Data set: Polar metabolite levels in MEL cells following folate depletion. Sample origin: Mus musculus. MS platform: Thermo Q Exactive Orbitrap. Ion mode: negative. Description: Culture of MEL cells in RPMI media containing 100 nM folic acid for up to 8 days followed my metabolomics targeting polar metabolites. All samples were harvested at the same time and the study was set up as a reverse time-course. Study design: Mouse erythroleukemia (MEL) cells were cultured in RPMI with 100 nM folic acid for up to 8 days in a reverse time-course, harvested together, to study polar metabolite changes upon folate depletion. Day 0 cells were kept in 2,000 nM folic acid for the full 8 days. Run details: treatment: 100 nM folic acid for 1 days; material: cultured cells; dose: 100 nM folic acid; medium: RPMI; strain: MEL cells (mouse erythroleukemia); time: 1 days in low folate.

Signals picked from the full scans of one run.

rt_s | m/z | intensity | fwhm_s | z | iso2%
435 | 137.036 | 1.0e5 | 14 | - | -
435 | 395.048 | 1.0e5 | 7 | - | -
435 | 74.025 | 8.8e4 | 16 | - | -
435 | 263.016 | 8.6e4 | 30 | - | -
435 | 126.020 | 7.8e4 | 16 | - | -
435 | 104.036 | 6.3e4 | 9 | - | -
435 | 221.083 | 5.2e4 | 9 | - | -
435 | 227.093 | 5.2e4 | 16 | - | -
435 | 86.000 | 4.9e4 | 14 | - | -
435 | 149.945 | 3.9e4 | 9 | - | -
435 | 145.051 | 2.8e4 | 27 | - | -
435 | 213.997 | 2.7e4 | 9 | - | -
437 | 136.041 | 3.1e5 | 11 | - | -
437 | 172.026 | 2.3e5 | 14 | - | -
437 | 270.102 | 2.3e5 | 62 | - | -
437 | 146.966 | 2.1e5 | 9 | - | -
437 | 275.998 | 1.0e5 | 11 | - | -
437 | 121.082 | 9.9e4 | 9 | - | -
437 | 127.004 | 9.2e4 | 36 | - | -
437 | 219.015 | 9.2e4 | 14 | - | -
437 | 183.987 | 7.7e4 | 9 | - | -
437 | 256.047 | 7.1e4 | 9 | - | -
437 | 113.000 | 5.6e4 | 9 | - | -
437 | 283.079 | 5.1e4 | 29 | - | -
437 | 201.077 | 4.6e4 | 9 | - | -
437 | 220.083 | 4.5e4 | 9 | - | -
437 | 189.077 | 4.4e4 | 9 | - | -
437 | 379.017 | 3.5e4 | 18 | - | -
437 | 201.005 | 3.3e4 | 9 | - | -
439 | 75.009 | 4.3e5 | 11 | - | -
439 | 113.036 | 3.6e5 | 11 | - | -
439 | 116.960 | 2.7e5 | 11 | - | -
439 | 116.935 | 6.3e4 | 39 | - | -
439 | 331.043 | 6.0e4 | 11 | - | -
439 | 410.565 | 5.8e4 | 18 | - | -
439 | 216.016 | 2.7e4 | 11 | - | -
441 | 392.037 | 1.4e5 | 23 | - | -
441 | 240.111 | 1.4e5 | 16 | - | -
441 | 114.936 | 1.2e5 | 54 | - | -
441 | 191.010 | 1.1e5 | 14 | - | -
